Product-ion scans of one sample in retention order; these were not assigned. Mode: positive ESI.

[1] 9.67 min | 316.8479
(80.9484 100)  (90.9755 24)  (92.9832 34)  (120.9861 30)  (148.9336 39)  (158.9625 39)  (183.0972 36)  (191.9026 40)  (201.8628 23)  (213.1562 32)  (250.9168 20)  (270.9774 29)  (276.1296 32)  (298.2492 31)

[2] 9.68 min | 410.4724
(90.9736 60)  (107.9615 27)  (115.1116 56)  (133.0844 23)  (135.1148 40)  (216.9293 42)  (224.1195 26)  (243.9437 46)  (284.8054 53)  (297.8408 36)  (342.2625 52)  (363.3137 31)  (408.3669 39)  (410.4727 100)

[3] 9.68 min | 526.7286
(135.0802 41)  (185.9163 70)  (190.9159 47)  (226.9490 100)  (283.1772 43)  (294.9420 43)  (319.9218 43)  (352.7984 41)  (360.3321 43)  (366.2392 42)  (384.3382 41)  (405.2794 45)  (405.7518 42)  (524.2996 47)

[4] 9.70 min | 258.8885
(90.9773 100)  (97.1032 26)  (148.9394 25)  (190.9041 47)  (236.8941 25)  (257.2381 10)

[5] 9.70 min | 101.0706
(93.0597 39)  (101.0708 100)

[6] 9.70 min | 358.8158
(105.0299 56)  (163.0740 42)  (164.9070 52)  (184.8901 48)  (190.9032 100)  (190.9261 36)  (191.9025 36)  (238.1503 40)  (242.8486 44)  (253.1763 43)  (269.8787 39)  (310.8555 43)  (344.1551 41)  (357.2252 58)

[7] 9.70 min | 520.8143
(158.9598 38)  (181.0235 38)  (184.2150 58)  (184.8944 40)  (190.8975 100)  (191.9052 39)  (216.9178 38)  (288.8384 39)  (308.8364 38)  (340.2151 40)  (357.8718 43)  (381.3221 40)  (480.5059 49)  (518.4933 37)

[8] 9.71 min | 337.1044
(87.1188 19)  (101.0627 24)  (125.0318 21)  (140.0721 28)  (168.0456 30)  (190.9069 21)  (204.0888 18)  (224.9207 21)  (251.0899 19)  (256.1648 16)  (276.8831 23)  (317.7491 16)  (327.3350 22)  (337.1033 100)

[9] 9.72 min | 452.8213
(90.9755 40)  (106.9311 52)  (140.9417 50)  (148.9370 35)  (184.8930 37)  (211.0368 50)  (216.9185 100)  (284.8119 43)  (285.9167 48)  (326.8784 54)  (338.9932 45)  (381.3313 35)  (405.3560 37)  (416.8464 65)

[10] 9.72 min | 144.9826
(103.9622 32)  (121.9658 64)  (131.9584 19)  (144.9851 100)

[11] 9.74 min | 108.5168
(83.7599 100)  (107.0093 40)

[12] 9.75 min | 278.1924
(90.9793 12)  (117.0714 27)  (156.0931 34)  (179.1269 31)  (191.0855 26)  (193.0913 27)  (207.1231 24)  (210.8867 26)  (220.0696 37)  (233.1313 27)  (235.7635 15)  (261.8951 40)  (278.1961 100)

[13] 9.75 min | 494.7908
(90.9797 62)  (133.0897 46)  (158.9640 100)  (159.9691 74)  (184.8964 54)  (207.9380 47)  (212.2370 54)  (216.9078 47)  (284.8086 53)  (293.0977 47)  (310.8802 61)  (326.8785 54)  (479.3806 47)  (493.2202 50)

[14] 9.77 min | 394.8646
(90.9754 40)  (107.9697 72)  (134.0929 39)  (135.0084 34)  (158.9649 39)  (172.9890 28)  (214.9942 70)  (225.9862 51)  (226.9016 81)  (226.9559 100)  (284.3154 41)  (323.2582 39)  (330.9342 58)  (393.2000 50)

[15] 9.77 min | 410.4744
(133.1049 31)  (188.9807 31)  (190.9095 29)  (195.1158 29)  (198.8938 23)  (208.9079 30)  (209.0832 29)  (214.1584 37)  (216.9311 25)  (242.9167 24)  (252.8758 24)  (292.1589 23)  (371.1514 22)  (410.4694 100)

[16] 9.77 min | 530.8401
(75.9197 39)  (158.9627 80)  (171.1381 100)  (200.9485 50)  (226.9505 88)  (252.8664 31)  (258.0103 32)  (283.2605 64)  (294.9416 71)  (295.8641 45)  (324.8794 44)  (350.8142 36)  (362.9250 34)  (464.7429 31)

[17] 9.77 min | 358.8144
(163.0715 33)  (168.2166 19)  (188.9042 29)  (190.9041 100)  (191.8969 34)  (208.9050 35)  (242.8475 52)  (311.8376 37)  (311.8903 17)  (312.8424 29)  (357.2284 22)

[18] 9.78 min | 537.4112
(162.8405 12)  (200.9541 10)  (216.9311 13)  (252.8916 11)  (282.2730 11)  (290.8318 10)  (325.9821 11)  (345.1774 12)  (346.7822 14)  (371.1476 11)  (400.8090 10)  (417.8249 11)  (446.7075 12)  (537.4102 100)

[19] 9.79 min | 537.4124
(134.0882 10)  (184.8908 20)  (226.9463 12)  (229.1709 11)  (283.2637 11)  (295.9015 10)  (300.8532 10)  (302.8530 10)  (325.9908 11)  (336.8112 10)  (369.7889 12)  (400.8087 12)  (483.1042 12)  (537.4117 100)

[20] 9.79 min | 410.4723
(133.0864 35)  (148.1106 26)  (188.9833 32)  (190.9039 27)  (195.1184 32)  (216.9280 30)  (240.8420 30)  (242.9104 32)  (243.9525 28)  (258.9177 26)  (274.8554 32)  (344.8743 25)  (408.1210 43)  (410.4757 100)

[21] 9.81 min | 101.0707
(101.0702 100)  (101.1066 30)

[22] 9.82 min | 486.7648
(148.9370 83)  (192.8952 69)  (242.8511 73)  (274.8129 74)  (284.8085 76)  (285.8293 91)  (290.9336 73)  (316.7789 70)  (316.8461 80)  (325.8225 79)  (344.7603 70)  (352.8502 100)  (420.8802 76)  (453.1678 79)

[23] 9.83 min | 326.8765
(90.9767 100)  (158.9671 88)  (159.9665 34)  (168.0337 40)  (190.8999 30)  (202.8683 35)  (216.8844 35)  (226.0311 35)  (234.8943 28)  (235.8948 36)  (281.8988 33)  (284.9092 72)  (304.9153 38)  (325.2846 29)

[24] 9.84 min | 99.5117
(97.0131 100)

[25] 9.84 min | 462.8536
(90.9793 15)  (128.1542 15)  (158.9678 19)  (183.2101 15)  (190.9097 16)  (210.9646 19)  (226.9518 100)  (228.8824 13)  (243.0656 20)  (280.7869 15)  (296.8654 13)  (315.2946 16)  (333.1985 16)  (460.7874 13)

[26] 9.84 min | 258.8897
(90.9764 100)  (185.1039 32)  (220.0283 44)  (235.8917 28)  (257.1649 38)

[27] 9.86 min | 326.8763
(90.9758 54)  (135.0061 46)  (147.0168 37)  (148.9952 39)  (158.9607 100)  (190.9004 34)  (204.8705 36)  (220.8723 39)  (256.8875 41)  (261.8948 41)  (276.8730 36)  (279.9020 43)  (294.1740 41)  (325.2665 41)

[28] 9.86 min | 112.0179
(97.0074 91)  (98.0024 59)  (109.0216 71)  (110.0140 55)  (112.0185 100)

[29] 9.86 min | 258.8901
(90.9776 100)  (93.9055 4)  (120.9816 11)  (121.0757 44)  (158.9648 38)  (188.0963 31)  (190.9041 32)  (191.0689 30)  (204.1086 29)

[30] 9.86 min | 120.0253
(90.3413 51)  (108.5170 100)  (111.0192 60)  (118.5126 54)

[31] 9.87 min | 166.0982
(108.0813 56)  (124.0910 60)  (125.0807 19)  (126.1055 59)  (166.0972 100)

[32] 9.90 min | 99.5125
(97.0092 100)

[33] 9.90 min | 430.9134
(90.9904 30)  (106.9579 17)  (148.9370 17)  (158.9616 36)  (184.8957 20)  (226.9509 100)  (227.8729 19)  (227.9499 40)  (244.8914 34)  (295.0886 24)  (318.8912 24)  (428.2761 19)  (428.3460 18)  (429.2846 18)

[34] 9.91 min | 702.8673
(151.0381 29)  (158.9710 24)  (177.0338 23)  (220.8399 21)  (226.9508 100)  (261.1010 24)  (282.8393 31)  (306.9180 26)  (430.9155 40)  (513.3325 24)  (632.8191 22)  (653.9157 23)  (688.2834 29)  (699.4856 26)

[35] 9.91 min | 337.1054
(135.1147 45)  (169.0272 56)  (200.8584 28)  (203.1215 16)  (252.1147 35)  (308.9064 41)  (333.9464 19)  (337.1046 100)

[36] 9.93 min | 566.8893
(90.9747 27)  (124.9984 17)  (158.9616 32)  (179.9953 15)  (188.1046 23)  (226.9521 100)  (227.9582 19)  (294.9401 15)  (295.9018 17)  (300.3021 17)  (362.9240 64)  (430.9134 60)  (498.8828 18)  (542.9661 20)

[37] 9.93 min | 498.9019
(128.9544 14)  (158.9639 70)  (170.9764 18)  (226.9552 100)  (227.9569 21)  (252.8796 19)  (273.1413 22)  (294.9286 16)  (320.8538 19)  (362.9276 27)  (409.1542 15)  (429.8284 17)  (455.3710 17)  (467.2964 20)

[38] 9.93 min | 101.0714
(101.0703 100)  (101.1086 32)

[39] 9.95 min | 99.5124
(74.9377 39)  (78.9982 20)  (79.0193 18)  (82.0205 15)  (83.9419 13)  (88.0053 39)  (88.0231 37)  (89.0001 31)  (90.8598 12)  (91.0305 21)  (97.0099 100)  (97.0273 51)  (98.0064 30)

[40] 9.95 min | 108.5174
(86.9852 17)  (87.0037 12)  (89.0082 20)  (89.9624 15)  (96.0112 15)  (97.0086 20)  (97.0268 16)  (98.0137 100)  (104.0319 18)  (106.0162 10)

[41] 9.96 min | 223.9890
(114.9546 32)  (115.9631 31)  (116.9701 42)  (132.9662 31)  (139.9931 27)  (140.9967 53)  (143.9583 72)  (153.9594 24)  (161.9701 60)  (179.9812 29)  (182.9594 41)  (184.9845 84)  (200.9699 100)  (202.9977 48)

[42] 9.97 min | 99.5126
(79.0172 20)  (87.0046 13)  (88.0031 23)  (88.0222 25)  (89.0002 21)  (91.0285 13)  (96.0189 12)  (96.9425 10)  (97.0093 100)  (97.0265 26)  (97.9551 10)  (98.0084 19)

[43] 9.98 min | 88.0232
(87.0073 100)  (87.9631 68)  (88.0023 72)  (88.0246 96)

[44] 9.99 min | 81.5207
(79.0183 100)

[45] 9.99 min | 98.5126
(74.9390 8)  (79.0042 11)  (79.0182 16)  (87.0036 100)  (88.0019 10)  (88.0232 19)  (89.0197 7)  (90.9516 9)  (95.0086 7)  (96.0100 84)  (97.0103 13)

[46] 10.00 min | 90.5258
(79.0189 29)  (79.1031 17)  (80.0199 11)  (80.0359 15)  (87.0036 44)  (88.0221 100)

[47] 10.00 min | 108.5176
(77.0009 9)  (77.9975 14)  (81.8908 7)  (84.0019 9)  (86.0074 47)  (87.0034 100)  (90.0071 8)  (90.9473 13)  (95.0118 9)  (96.0094 53)  (97.0110 8)  (97.9118 9)  (98.0136 35)  (106.0325 8)

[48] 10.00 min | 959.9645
(140.0625 31)  (207.8058 41)  (282.8690 31)  (282.9124 33)  (350.8585 37)  (643.3737 33)  (745.5497 31)  (754.3472 32)  (819.8945 43)  (838.7290 31)  (866.5330 42)  (913.0374 32)  (957.9898 34)  (959.9672 100)

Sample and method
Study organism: Homo sapiens
MS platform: maXis
Preparation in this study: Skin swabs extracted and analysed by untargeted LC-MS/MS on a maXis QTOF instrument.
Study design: Skin swabs from people with psoriasis and healthy volunteers were sampled at several body sites (leg, arm, back, hand) to map skin molecules. The design compares psoriasis with healthy skin and includes swab blanks, buffer blanks and QC mixes.
Dataset: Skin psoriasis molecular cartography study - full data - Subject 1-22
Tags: Skin, Psoriasis
